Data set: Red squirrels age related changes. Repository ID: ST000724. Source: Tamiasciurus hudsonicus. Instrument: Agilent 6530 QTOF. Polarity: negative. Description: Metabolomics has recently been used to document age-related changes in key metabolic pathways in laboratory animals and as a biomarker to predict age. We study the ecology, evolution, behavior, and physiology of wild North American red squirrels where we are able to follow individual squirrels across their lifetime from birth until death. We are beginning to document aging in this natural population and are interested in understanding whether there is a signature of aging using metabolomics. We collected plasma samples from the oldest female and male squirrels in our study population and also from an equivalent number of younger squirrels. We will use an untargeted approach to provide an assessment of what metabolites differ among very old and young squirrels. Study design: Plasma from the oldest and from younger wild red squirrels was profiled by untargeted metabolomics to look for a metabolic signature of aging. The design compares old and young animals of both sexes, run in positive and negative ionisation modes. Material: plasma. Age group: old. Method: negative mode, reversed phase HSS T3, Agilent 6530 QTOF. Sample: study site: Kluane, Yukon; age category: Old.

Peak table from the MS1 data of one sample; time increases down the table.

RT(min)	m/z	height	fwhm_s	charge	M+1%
16.72	327.218	3.7e3	12	-	-
16.72	213.149	2.2e3	5	-	-
16.72	211.134	2.1e3	5	-	-
16.73	229.145	4.8e3	5	1	19
16.74	612.317	1.5e3	5	1	28
16.75	399.233	1.5e3	6	-	-
16.78	391.176	1.5e3	3	-	-
16.78	231.159	1.6e3	5	-	-
16.80	628.346	2.6e3	9	1	36
16.80	596.320	2.4e3	5	1	41
16.80	594.305	1.6e3	10	1	38
16.83	345.228	3.1e3	5	1	32
16.83	637.358	3.1e3	4	1	42
16.84	349.201	1.5e3	14	-	-
16.86	265.852	1.8e3	71	-	-
16.87	247.132	3.0e3	5	1	15
16.88	134.891	1.6e3	20	-	-
16.88	257.175	7.0e3	5	1	20
16.91	493.245	2.5e3	5	1	36
16.93	514.281	1.6e3	6	1	27
16.93	304.156	1.9e3	5	-	-
16.94	594.306	1.6e3	5	1	25
16.95	387.193	1.8e3	4	1	21
16.95	367.209	1.5e3	7	-	-
16.96	365.210	3.9e3	5	-	-
16.96	397.221	3.1e3	6	1	29
16.96	596.320	3.0e3	5	1	34
16.98	333.207	2.8e3	9	1	24
16.98	261.114	1.6e3	7	-	-
17.00	134.864	1.8e3	98	-	-
17.01	411.166	4.6e3	5	1	22
17.03	231.160	2.2e3	5	-	-
17.03	511.258	3.1e3	6	1	28
17.04	327.218	4.9e3	9	-	-
17.05	628.347	2.2e3	5	-	-
17.05	242.946	1.7e3	27	-	-
17.06	498.289	2.1e3	10	-	-
17.07	335.222	9.0e3	5	1	25
17.07	219.847	1.8e3	85	-	-
17.11	495.260	2.8e3	9	-	-
17.11	365.207	2.3e3	6	-	-
17.11	413.216	1.8e3	6	1	23
17.11	353.197	1.5e3	5	-	-
17.12	239.128	4.0e3	5	-	-
17.14	592.289	2.3e3	4	1	29
17.18	427.167	1.6e3	8	-	-
17.19	365.209	3.1e3	7	1	23
17.20	628.347	2.7e3	6	1	37
17.21	491.230	1.7e3	5	1	34
17.22	402.249	5.2e3	15	-	-
17.22	509.273	4.6e3	35	1	35
17.22	331.243	2.2e3	6	-	-
17.22	215.165	2.2e3	5	-	-
17.24	514.283	4.3e3	8	-	-
17.24	426.066	3.5e3	5	1	21
17.24	391.177	1.9e3	5	1	26
17.25	273.150	2.6e3	5	-	-
17.28	512.269	6.0e3	9	1	41
17.28	331.237	1.5e3	5	-	-
17.29	506.253	2.7e3	5	1	42
17.29	351.215	1.5e3	8	-	-
17.30	319.176	3.6e3	5	1	19
17.30	265.850	1.6e3	4	-	-
17.31	331.192	2.9e3	4	1	23
17.31	389.089	2.4e3	12	-	-
17.31	279.866	1.7e3	14	-	-
17.31	309.205	1.6e3	7	-	-
17.33	477.250	2.6e3	5	1	32
17.33	347.187	2.5e3	6	1	24
17.34	327.217	5.2e3	7	1	25
17.35	594.305	8.1e3	5	1	29
17.35	213.149	6.6e3	5	1	15
17.37	255.079	1.6e3	6	-	-
17.38	265.853	1.7e3	5	-	-
17.39	365.206	1.8e3	13	-	-
17.42	397.218	1.9e3	9	-	-
17.43	427.163	2.0e3	9	1	36
17.43	175.023	4.7e3	22	-	-
17.43	298.184	2.8e3	5	-	-
17.43	506.252	2.0e3	6	-	-
17.43	417.211	1.6e3	9	-	-
17.44	335.222	5.8e3	5	1	23
17.44	423.168	1.5e3	6	1	29
17.45	325.200	1.5e3	12	-	-
17.46	515.217	1.7e3	6	-	-
17.47	309.171	9.7e3	5	1	19
17.48	595.308	2.7e3	9	-	-
17.48	223.110	1.8e3	5	-	-
17.49	247.087	2.4e3	7	-	-
17.49	323.114	2.0e3	5	-	-
17.49	141.128	1.6e3	6	-	-
17.49	317.091	1.5e3	6	-	-
17.50	255.121	9.4e3	5	1	16
17.50	245.092	4.9e3	6	-	-
17.50	375.273	1.6e3	5	-	-
17.50	584.275	1.5e3	9	1	45
17.53	594.305	8.1e3	9	-	-
17.53	285.207	2.5e3	5	-	-
17.56	333.207	4.9e3	5	1	21
17.58	211.133	2.1e3	4	-	-
17.58	361.167	1.5e3	5	-	-
17.61	388.270	6.1e3	6	1	21
17.62	397.153	1.5e3	6	1	34
17.63	323.199	9.7e3	5	1	20
17.63	345.186	4.7e3	4	1	19
17.63	376.111	2.0e3	4	-	-
17.63	423.199	2.1e3	5	-	-
17.63	417.187	2.1e3	4	-	-
17.64	412.088	4.6e3	5	1	30
17.65	469.227	3.9e3	13	1	33
17.65	506.253	2.7e3	5	-	-
17.67	264.982	1.9e3	5	-	-
17.68	498.288	2.9e3	13	-	-
17.68	541.337	2.1e3	4	-	-
17.70	594.305	5.3e3	5	1	37
17.70	242.945	1.7e3	20	-	-
17.70	327.166	1.6e3	2	-	-
17.72	201.149	1.7e3	5	-	-
17.74	563.249	1.6e3	6	1	53
17.77	309.172	3.8e3	6	1	22
17.78	596.320	3.1e3	6	-	-
17.81	331.191	2.1e3	7	-	-
17.82	409.187	2.0e3	6	1	31
17.82	514.283	1.7e3	9	-	-
17.83	351.217	6.2e3	5	1	25
17.83	634.300	2.1e3	7	-	-
17.84	293.176	4.8e3	5	1	20
17.85	587.271	2.2e3	6	1	42
17.85	493.244	2.1e3	6	1	40
17.85	265.143	1.6e3	5	1	18
17.86	333.207	4.2e3	9	1	21
17.86	491.300	3.8e3	5	1	35
17.88	219.848	1.9e3	27	-	-
17.88	248.961	1.6e3	45	-	-
17.93	584.276	6.6e3	5	1	32
17.93	662.293	3.7e3	5	1	27
17.94	349.203	3.0e3	8	1	25
17.96	249.149	3.0e3	6	1	22
17.97	247.132	3.8e3	4	1	22
17.98	323.219	1.6e3	3	-	-
17.99	627.373	2.1e3	4	1	36
18.00	341.145	2.1e3	4	1	25
18.02	551.323	5.7e3	4	1	33
18.03	506.252	3.0e3	5	-	-
18.03	407.172	4.2e3	5	1	27
18.03	531.309	3.7e3	4	1	38
18.03	381.195	1.9e3	5	1	36
18.06	612.315	2.5e3	6	1	37
18.07	350.104	3.9e3	5	1	20
18.08	662.293	3.4e3	5	1	32
18.08	265.852	2.0e3	45	-	-
18.08	584.276	6.4e3	5	1	33
18.11	525.343	2.1e3	5	1	35
18.12	344.154	2.3e3	12	-	-
18.12	215.165	1.6e3	5	-	-
18.13	327.217	3.9e3	7	-	-
18.13	259.191	6.4e3	5	1	14
18.13	243.160	4.8e3	5	1	15
18.15	586.285	3.1e3	10	-	-
18.16	257.175	4.7e3	5	1	13
18.16	496.274	3.6e3	9	1	34
18.17	329.233	3.2e3	8	-	-
18.17	506.252	2.2e3	5	1	29
18.17	664.308	1.6e3	6	-	-
18.23	242.946	1.8e3	31	-	-
18.23	263.128	3.0e3	3	1	23
18.24	285.126	7.2e3	19	1	22
18.24	508.268	2.9e3	5	-	-
18.25	331.191	6.7e3	5	1	28
18.28	339.103	4.3e3	5	1	29
18.28	553.286	2.1e3	5	1	45
18.29	498.290	6.7e3	8	1	32
18.29	333.207	6.1e3	7	1	22
18.30	281.138	2.3e3	5	-	-
18.30	499.291	2.3e3	9	1	37
18.30	255.160	1.5e3	4	-	-
18.35	263.130	4.7e3	5	1	17
18.35	403.211	3.2e3	5	-	-
18.37	671.292	2.6e3	10	1	42
18.37	531.309	2.1e3	5	1	32
18.37	307.190	1.6e3	5	1	28
18.37	375.187	1.6e3	17	-	-
18.38	541.338	6.1e3	5	1	36
18.38	239.164	1.7e3	6	-	-
18.38	102.956	2.0e3	393	-	-
18.38	311.223	1.7e3	7	1	25
18.39	325.202	3.7e3	7	1	22
18.39	509.276	1.7e3	8	1	40
18.43	164.926	2.0e3	152	-	-
18.45	207.836	5.4e3	232	-	-
18.47	205.840	5.5e3	162	-	-
18.48	279.867	1.7e3	77	-	-
18.48	215.869	2.6e3	138	-	-
18.48	217.865	2.2e3	65	-	-
18.48	221.843	1.7e3	75	-	-
18.49	594.305	6.4e3	5	1	34
18.50	201.889	2.0e3	46	-	-
18.51	627.374	1.7e3	5	-	-
18.51	125.873	1.5e3	162	-	-
18.52	213.150	2.1e3	5	1	26
18.52	219.847	2.0e3	95	-	-
18.52	289.123	1.5e3	38	-	-
18.53	255.822	3.9e3	81	-	-
18.54	197.808	2.3e3	9	-	-
18.54	361.188	2.0e3	9	-	-
18.54	650.260	4.4e3	11	1	47
18.54	317.965	2.2e3	6	-	-
18.54	319.962	1.7e3	6	1	24
18.55	491.218	4.0e3	5	1	34
18.55	257.819	4.0e3	80	-	-
18.55	195.813	2.3e3	7	-	-
18.55	645.238	1.7e3	10	-	-
18.55	164.835	1.5e3	17	-	-
18.56	572.243	8.2e3	11	1	33
18.56	333.207	6.2e3	10	1	24
18.56	644.244	3.3e3	10	-	-
18.56	614.210	1.7e3	11	-	-
18.57	640.231	2.2e3	11	-	-
18.58	435.202	7.7e3	5	1	27
18.58	402.285	2.2e3	6	-	-
18.58	300.199	1.8e3	3	-	-
18.59	459.202	5.1e3	5	1	32
18.59	351.217	3.0e3	6	1	25
18.59	309.205	1.7e3	5	-	-
18.59	449.173	2.3e3	6	-	-
18.60	241.145	3.0e3	11	-	-
18.60	449.176	2.2e3	6	-	-
18.60	413.218	1.9e3	4	-	-
18.60	469.226	1.6e3	15	-	-
18.60	289.120	1.6e3	8	-	-
18.62	594.305	5.8e3	5	-	-
18.63	335.222	4.0e3	6	1	29
18.64	349.204	2.3e3	6	-	-
18.65	651.336	3.0e3	6	1	39
18.66	317.211	2.5e3	5	1	32
18.66	233.861	2.0e3	145	-	-
18.66	265.852	1.6e3	19	-	-
18.66	216.170	1.6e3	3	-	-
18.68	273.170	2.6e3	5	1	24
18.68	209.834	1.7e3	115	-	-
18.69	239.164	2.6e3	5	1	17
18.69	283.153	1.6e3	4	-	-
18.69	269.839	2.2e3	138	-	-
18.71	313.236	2.5e3	7	1	21
18.71	271.835	2.1e3	124	-	-
18.72	285.206	2.3e3	5	1	19
18.76	541.339	5.8e3	5	1	33
18.76	475.285	3.2e3	5	1	30
18.76	311.222	2.1e3	12	-	-
18.77	321.077	5.0e3	5	1	22
18.77	333.195	4.2e3	4	1	22
18.77	531.309	1.9e3	6	1	39
18.80	513.272	2.0e3	5	-	-
18.83	497.275	1.8e3	7	-	-
18.84	373.200	1.5e3	4	-	-
18.84	327.217	6.6e3	12	1	26
18.84	239.165	3.2e3	4	-	-
18.84	576.294	1.7e3	5	1	28
18.84	620.320	1.6e3	8	1	42
18.86	351.218	3.9e3	5	-	-
18.87	309.207	6.7e3	8	1	22
18.87	475.286	3.7e3	4	1	33
18.87	242.946	2.0e3	65	-	-
18.87	411.232	1.6e3	9	-	-
18.88	333.206	5.8e3	7	1	22
18.89	349.203	2.9e3	9	-	-
18.90	627.374	3.5e3	5	1	36
18.90	265.851	1.6e3	6	-	-
18.90	379.221	1.6e3	15	-	-
18.94	134.864	1.5e3	5	-	-
18.97	331.248	3.2e3	4	1	24
18.97	213.150	1.6e3	6	-	-
18.99	255.160	2.9e3	3	1	20
18.99	211.170	1.5e3	5	-	-
19.00	578.354	5.8e3	6	1	36
19.01	255.164	1.9e3	2	-	-
19.01	247.086	1.6e3	6	-	-
19.02	180.973	2.8e3	163	-	-
19.03	475.285	4.2e3	5	1	31
19.04	266.103	2.5e3	5	1	17
19.04	315.212	1.7e3	6	-	-
19.04	311.223	8.5e3	5	1	19
19.05	357.262	1.5e3	4	-	-
19.06	594.305	1.6e3	5	-	-
19.06	265.853	1.5e3	42	-	-
19.07	365.225	1.6e3	6	-	-
19.08	531.310	9.2e3	5	1	37
19.08	241.180	3.1e3	10	-	-
19.08	627.286	1.6e3	6	1	54
19.09	413.219	3.8e3	5	1	34
19.09	409.189	3.6e3	5	-	-
19.11	371.208	4.9e3	5	-	-
19.11	307.191	1.9e3	5	-	-
19.12	333.207	3.4e3	6	1	20
19.12	279.867	1.8e3	57	-	-
19.13	411.236	1.6e3	5	-	-
19.14	625.289	5.3e3	5	1	37
19.14	277.860	1.6e3	12	-	-
19.14	275.861	3.1e3	9	-	-
19.14	273.861	2.3e3	10	-	-
19.16	493.246	1.8e3	11	1	33
19.16	509.274	1.8e3	10	-	-
19.16	447.332	1.6e3	5	-	-
19.18	309.205	2.0e3	6	1	24
19.22	387.285	2.4e3	5	-	-
19.22	610.270	2.3e3	3	1	37
19.23	343.249	8.8e3	6	1	18
19.24	134.892	2.5e3	113	-	-
19.24	379.223	1.5e3	12	-	-
19.25	625.294	2.6e3	3	-	-
19.25	289.119	1.5e3	3	-	-
19.26	351.216	2.6e3	5	-	-
19.29	239.067	4.8e3	5	1	17
19.29	620.323	2.3e3	6	1	48
19.29	439.198	1.8e3	5	-	-
19.33	315.198	4.3e3	4	1	26
19.34	471.243	3.4e3	17	1	33
19.34	313.238	4.5e3	9	1	27
19.35	257.176	7.3e3	5	1	17
19.36	429.249	5.6e3	5	1	23
19.36	419.221	3.9e3	4	1	27
19.38	242.948	1.6e3	4	-	-
19.39	452.277	1.8e3	5	1	35
19.39	474.259	1.5e3	6	-	-
19.40	307.191	5.9e3	5	1	22
19.40	417.303	4.4e3	6	1	21
19.41	484.287	2.1e3	5	1	28
19.41	247.083	1.5e3	80	2	30
19.42	400.206	1.6e3	8	-	-
19.42	411.233	1.5e3	7	-	-
19.43	437.219	3.8e3	5	1	31
19.43	622.338	1.6e3	13	1	49
19.44	241.181	6.1e3	4	1	17
19.44	399.202	5.6e3	9	-	-
19.45	255.824	2.2e3	7	-	-
19.46	383.185	4.4e3	5	1	30
19.47	134.892	2.5e3	20	-	-
19.47	463.208	1.7e3	12	-	-
19.47	401.205	1.5e3	14	-	-
19.47	551.322	1.5e3	6	-	-
19.48	419.221	2.7e3	5	1	36
19.49	429.249	5.4e3	4	-	-
19.49	333.207	9.0e3	5	1	21
19.49	251.129	4.1e3	5	1	21
19.49	421.234	1.7e3	4	-	-
19.50	430.276	2.8e3	6	-	-
19.50	431.264	2.6e3	7	1	33
19.50	421.227	1.6e3	5	1	32
19.50	523.327	1.5e3	6	-	-
19.51	431.270	2.8e3	5	1	31
19.51	463.212	1.7e3	6	1	26
19.52	375.203	4.0e3	9	1	21
19.54	627.375	2.0e3	6	-	-
19.55	625.359	2.2e3	6	-	-
19.57	556.326	7.5e3	5	1	29
19.57	349.223	1.7e3	7	-	-
19.58	546.296	1.6e3	5	1	36
19.59	313.238	5.7e3	7	1	30
19.59	403.211	3.5e3	5	1	26
19.59	289.122	1.6e3	22	-	-
19.59	381.228	1.8e3	7	1	20
19.59	347.214	1.8e3	5	-	-
19.59	134.864	1.7e3	10	-	-
19.60	297.206	2.4e3	5	-	-
19.62	215.164	9.8e3	5	1	13
19.62	349.208	2.4e3	4	1	22
19.62	317.214	1.7e3	5	1	32
19.62	315.252	1.6e3	6	-	-
19.63	301.202	2.1e3	5	-	-
19.64	580.324	5.2e3	5	1	38
19.64	345.184	2.0e3	11	-	-
19.65	509.275	1.6e3	6	-	-
19.66	570.292	1.6e3	6	-	-
19.67	568.282	2.5e3	5	1	31
19.68	241.180	2.0e3	8	-	-
19.69	333.207	7.1e3	5	1	23
19.69	307.191	1.6e3	6	1	24
19.69	596.320	1.7e3	6	1	35
19.71	347.198	1.7e3	8	-	-
19.71	620.320	1.5e3	6	-	-
19.73	379.241	3.0e3	3	1	25
19.73	395.209	1.9e3	4	-	-
19.74	377.197	2.4e3	9	1	23
19.74	317.213	6.6e3	5	1	28
19.75	385.206	2.0e3	7	-	-
19.75	490.258	1.9e3	4	-	-
19.76	604.327	2.8e3	5	1	35
19.78	523.327	3.9e3	5	1	38
19.79	243.196	5.9e3	5	1	17
19.79	507.260	2.6e3	8	1	46
19.79	315.197	1.7e3	5	-	-
19.79	513.297	1.5e3	5	1	50
19.79	375.203	9.0e3	11	-	-
19.80	287.222	3.7e3	4	1	18
19.80	479.190	2.9e3	5	1	30
19.80	134.864	1.5e3	24	-	-
19.81	175.022	1.9e3	16	-	-
19.82	376.207	2.1e3	11	-	-
19.84	279.865	1.7e3	12	-	-
19.84	313.238	5.0e3	6	1	22
